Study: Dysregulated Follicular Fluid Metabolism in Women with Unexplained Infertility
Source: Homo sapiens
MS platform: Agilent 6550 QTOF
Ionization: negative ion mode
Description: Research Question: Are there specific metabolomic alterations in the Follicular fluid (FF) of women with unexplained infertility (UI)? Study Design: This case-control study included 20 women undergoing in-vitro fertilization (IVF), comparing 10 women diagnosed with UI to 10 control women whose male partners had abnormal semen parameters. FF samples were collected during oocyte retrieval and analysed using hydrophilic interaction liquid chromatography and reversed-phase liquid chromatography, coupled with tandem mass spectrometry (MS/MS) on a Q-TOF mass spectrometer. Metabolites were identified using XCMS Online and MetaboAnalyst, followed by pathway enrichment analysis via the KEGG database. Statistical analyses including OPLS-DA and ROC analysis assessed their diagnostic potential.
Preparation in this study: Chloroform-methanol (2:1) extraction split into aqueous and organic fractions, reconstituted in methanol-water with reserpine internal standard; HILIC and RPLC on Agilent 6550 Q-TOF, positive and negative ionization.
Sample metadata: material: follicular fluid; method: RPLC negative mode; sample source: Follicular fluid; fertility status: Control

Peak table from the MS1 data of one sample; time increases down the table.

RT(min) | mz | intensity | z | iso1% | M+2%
4.93 | 304.9800 | 9.5e2 | - | - | -
4.93 | 246.9954 | 6.3e2 | - | - | -
4.93 | 290.9813 | 6.2e2 | - | - | -
4.93 | 249.1071 | 6.1e2 | - | - | -
4.93 | 236.9756 | 5.4e2 | - | - | -
4.93 | 403.0002 | 4.0e2 | - | - | -
4.93 | 403.1414 | 4.0e2 | - | - | -
4.93 | 116.9763 | 3.8e2 | - | - | -
4.93 | 168.8670 | 3.5e2 | - | - | -
4.93 | 237.1033 | 3.3e2 | - | - | -
4.95 | 353.0422 | 1.2e3 | - | - | -
4.95 | 230.9821 | 7.8e2 | - | - | -
4.95 | 370.9897 | 5.0e2 | - | - | -
4.95 | 198.9493 | 4.5e2 | - | - | -
4.95 | 212.9892 | 4.5e2 | - | - | -
4.95 | 466.9886 | 3.5e2 | - | - | -
4.95 | 401.1155 | 3.0e2 | - | - | -
4.98 | 128.8867 | 2.3e3 | - | - | -
4.98 | 172.8378 | 1.1e3 | - | - | -
4.98 | 343.2050 | 8.3e2 | - | - | -
4.98 | 264.9857 | 7.9e2 | - | - | -
4.98 | 179.0642 | 7.8e2 | - | - | -
4.98 | 236.0976 | 7.0e2 | - | - | -
4.98 | 322.9916 | 6.8e2 | - | - | -
4.98 | 366.9938 | 4.6e2 | - | - | -
4.98 | 525.2589 | 4.1e2 | - | - | -
4.98 | 200.9191 | 3.7e2 | - | - | -
4.98 | 132.9184 | 3.6e2 | - | - | -
4.98 | 191.1038 | 3.5e2 | - | - | -
4.98 | 114.9303 | 3.3e2 | - | - | -
5.00 | 187.1275 | 3.5e3 | - | - | -
5.00 | 350.9851 | 9.0e2 | - | - | -
5.00 | 245.0880 | 7.4e2 | - | - | -
5.00 | 168.9451 | 7.4e2 | - | - | -
5.00 | 251.0881 | 5.8e2 | - | - | -
5.00 | 376.9785 | 5.3e2 | - | - | -
5.00 | 388.9945 | 5.0e2 | - | - | -
5.00 | 406.9883 | 4.6e2 | - | - | -
5.00 | 206.9855 | 4.0e2 | - | - | -
5.03 | 304.9762 | 9.8e2 | - | - | -
5.03 | 180.9842 | 9.2e2 | - | - | -
5.03 | 170.9831 | 7.6e2 | - | - | -
5.03 | 599.1072 | 7.1e2 | - | - | -
5.03 | 477.0951 | 6.8e2 | - | - | -
5.03 | 296.9886 | 6.7e2 | - | - | -
5.03 | 220.9816 | 6.4e2 | - | - | -
5.03 | 284.9924 | 5.4e2 | - | - | -
5.03 | 256.9793 | 4.8e2 | - | - | -
5.03 | 168.9875 | 4.6e2 | - | - | -
5.03 | 230.9988 | 4.1e2 | - | - | -
5.04 | 236.1004 | 9.4e2 | - | - | -
5.04 | 280.9800 | 8.7e2 | - | - | -
5.04 | 216.9857 | 8.4e2 | - | - | -
5.04 | 254.9788 | 8.2e2 | - | - | -
5.04 | 342.9806 | 5.5e2 | - | - | -
5.04 | 286.1219 | 5.5e2 | - | - | -
5.04 | 142.9885 | 5.5e2 | - | - | -
5.04 | 232.9798 | 4.4e2 | - | - | -
5.04 | 345.2214 | 4.2e2 | - | - | -
5.06 | 384.1499 | 9.7e2 | - | - | -
5.06 | 255.2272 | 9.6e2 | - | - | -
5.06 | 408.9757 | 6.7e2 | - | - | -
5.06 | 183.8759 | 6.4e2 | - | - | -
5.06 | 308.9923 | 6.2e2 | - | - | -
5.06 | 346.9819 | 5.3e2 | - | - | -
5.06 | 267.8391 | 5.1e2 | - | - | -
5.06 | 195.1347 | 4.9e2 | - | - | -
5.06 | 236.9900 | 4.9e2 | - | - | -
5.06 | 241.0044 | 3.8e2 | - | - | -
5.06 | 402.9902 | 3.5e2 | - | - | -
5.08 | 329.1690 | 1.1e3 | - | - | -
5.08 | 209.8285 | 8.3e2 | - | - | -
5.08 | 250.9893 | 6.4e2 | - | - | -
5.08 | 176.8311 | 5.7e2 | - | - | -
5.08 | 148.9458 | 4.0e2 | - | - | -
5.08 | 238.9875 | 3.7e2 | - | - | -
5.09 | 395.1532 | 4.1e3 | - | - | -
5.09 | 259.8102 | 2.1e3 | - | - | -
5.09 | 405.1847 | 9.8e2 | - | - | -
5.09 | 292.9760 | 8.4e2 | - | - | -
5.09 | 408.9856 | 8.4e2 | - | - | -
5.09 | 303.0035 | 7.4e2 | - | - | -
5.09 | 392.9899 | 6.8e2 | - | - | -
5.09 | 360.9942 | 6.2e2 | - | - | -
5.09 | 341.1909 | 5.7e2 | - | - | -
5.09 | 302.9838 | 5.7e2 | - | - | -
5.09 | 249.1089 | 5.4e2 | - | - | -
5.09 | 208.8973 | 3.1e2 | - | - | -
5.11 | 228.9847 | 8.6e2 | - | - | -
5.11 | 248.9900 | 7.9e2 | - | - | -
5.11 | 373.0011 | 7.7e2 | - | - | -
5.11 | 237.0863 | 7.3e2 | - | - | -
5.11 | 170.8688 | 6.8e2 | - | - | -
5.11 | 188.1327 | 6.3e2 | - | - | -
5.11 | 260.9831 | 5.2e2 | - | - | -
5.11 | 149.8931 | 2.4e2 | - | - | -
5.13 | 293.1678 | 1.7e3 | - | - | -
5.13 | 186.9932 | 6.0e2 | - | - | -
5.13 | 382.9890 | 5.7e2 | - | - | -
5.13 | 403.1446 | 5.4e2 | - | - | -
5.13 | 142.0623 | 3.2e2 | - | - | -
5.14 | 172.8344 | 1.1e3 | - | - | -
5.14 | 387.1715 | 9.2e2 | - | - | -
5.14 | 159.8513 | 9.1e2 | - | - | -
5.14 | 338.9899 | 7.5e2 | - | - | -
5.14 | 220.1416 | 7.1e2 | - | - | -
5.14 | 190.9902 | 6.6e2 | - | - | -
5.14 | 224.8428 | 6.3e2 | - | - | -
5.14 | 270.9756 | 6.1e2 | - | - | -
5.14 | 236.0959 | 6.0e2 | - | - | -
5.14 | 415.1884 | 4.8e2 | - | - | -
5.14 | 450.9942 | 4.7e2 | - | - | -
5.14 | 467.0238 | 3.4e2 | - | - | -
5.18 | 563.1316 | 8.0e2 | - | - | -
5.18 | 434.9968 | 7.5e2 | - | - | -
5.18 | 158.8888 | 7.4e2 | - | - | -
5.18 | 258.8141 | 5.9e2 | - | - | -
5.18 | 170.9432 | 5.4e2 | - | - | -
5.18 | 269.8333 | 5.1e2 | - | - | -
5.19 | 266.9804 | 1.3e3 | - | - | -
5.19 | 358.9884 | 8.6e2 | - | - | -
5.19 | 348.9891 | 7.2e2 | - | - | -
5.19 | 376.9864 | 7.0e2 | - | - | -
5.19 | 196.9810 | 6.0e2 | - | - | -
5.19 | 195.1357 | 4.0e2 | - | - | -
5.19 | 306.9317 | 3.5e2 | - | - | -
5.22 | 200.7986 | 1.7e3 | - | - | -
5.22 | 334.9904 | 7.0e2 | - | - | -
5.22 | 268.9812 | 5.9e2 | - | - | -
5.22 | 161.8714 | 5.4e2 | - | - | -
5.22 | 327.1526 | 5.1e2 | - | - | -
5.22 | 235.1276 | 3.7e2 | - | - | -
5.22 | 239.0607 | 3.2e2 | - | - | -
5.22 | 507.2420 | 3.0e2 | - | - | -
5.24 | 253.1371 | 2.8e3 | - | - | -
5.24 | 396.1556 | 9.8e2 | - | - | -
5.24 | 180.9789 | 8.5e2 | - | - | -
5.24 | 356.9862 | 8.5e2 | - | - | -
5.24 | 193.0821 | 7.8e2 | - | - | -
5.24 | 271.8255 | 5.7e2 | - | - | -
5.24 | 428.9886 | 4.6e2 | - | - | -
5.24 | 194.9606 | 3.7e2 | - | - | -
5.24 | 285.0332 | 3.1e2 | - | - | -
5.26 | 254.9824 | 1.2e3 | - | - | -
5.26 | 390.9944 | 1.1e3 | - | - | -
5.26 | 116.9918 | 9.4e2 | - | - | -
5.26 | 427.1654 | 7.9e2 | - | - | -
5.26 | 124.8875 | 7.3e2 | - | - | -
5.26 | 387.1091 | 7.1e2 | - | - | -
5.26 | 342.9752 | 6.6e2 | - | - | -
5.26 | 266.7983 | 5.9e2 | - | - | -
5.26 | 154.9240 | 5.7e2 | - | - | -
5.26 | 202.7981 | 5.7e2 | - | - | -
5.26 | 168.8304 | 5.2e2 | - | - | -
5.26 | 188.9930 | 4.5e2 | - | - | -
5.26 | 327.2127 | 4.2e2 | - | - | -
5.26 | 424.9992 | 4.0e2 | - | - | -
5.26 | 515.1160 | 3.1e2 | - | - | -
5.27 | 427.1587 | 8.9e2 | - | - | -
5.27 | 311.0924 | 5.9e2 | - | - | -
5.27 | 220.9781 | 5.8e2 | - | - | -
5.27 | 179.0675 | 5.5e2 | - | - | -
5.27 | 250.9897 | 5.4e2 | - | - | -
5.27 | 288.9886 | 5.3e2 | - | - | -
5.27 | 345.2211 | 5.3e2 | - | - | -
5.27 | 337.1372 | 5.3e2 | - | - | -
5.27 | 126.8771 | 5.1e2 | - | - | -
5.27 | 129.8881 | 4.6e2 | - | - | -
5.27 | 207.0015 | 4.0e2 | - | - | -
5.27 | 131.8863 | 3.4e2 | - | - | -
5.29 | 433.9999 | 2.2e3 | - | - | -
5.29 | 280.9851 | 9.0e2 | - | - | -
5.29 | 286.9876 | 8.5e2 | - | - | -
5.29 | 282.9762 | 8.1e2 | - | - | -
5.29 | 358.9855 | 7.5e2 | - | - | -
5.29 | 272.9898 | 7.3e2 | - | - | -
5.29 | 380.9915 | 7.1e2 | - | - | -
5.29 | 306.9916 | 7.0e2 | - | - | -
5.29 | 254.1420 | 6.5e2 | - | - | -
5.29 | 301.8173 | 5.8e2 | - | - | -
5.29 | 414.2042 | 5.4e2 | - | - | -
5.29 | 202.9904 | 5.0e2 | - | - | -
5.29 | 210.9936 | 4.7e2 | - | - | -
5.29 | 303.1501 | 4.3e2 | - | - | -
5.29 | 256.9732 | 4.3e2 | - | - | -
5.31 | 539.2397 | 8.3e2 | - | - | -
5.31 | 296.9912 | 6.1e2 | - | - | -
5.31 | 284.9825 | 5.3e2 | - | - | -
5.31 | 242.0762 | 4.1e2 | - | - | -
5.31 | 415.9748 | 3.4e2 | - | - | -
5.31 | 152.9912 | 3.3e2 | - | - | -
5.32 | 242.1690 | 2.7e3 | - | - | -
5.32 | 384.1475 | 2.0e3 | - | - | -
5.32 | 436.0003 | 7.5e2 | - | - | -
5.32 | 441.1050 | 7.5e2 | - | - | -
5.32 | 218.9813 | 6.8e2 | - | - | -
5.32 | 303.1554 | 6.6e2 | - | - | -
5.32 | 194.0781 | 6.3e2 | - | - | -
5.32 | 136.8884 | 6.1e2 | - | - | -
5.32 | 381.0104 | 6.1e2 | - | - | -
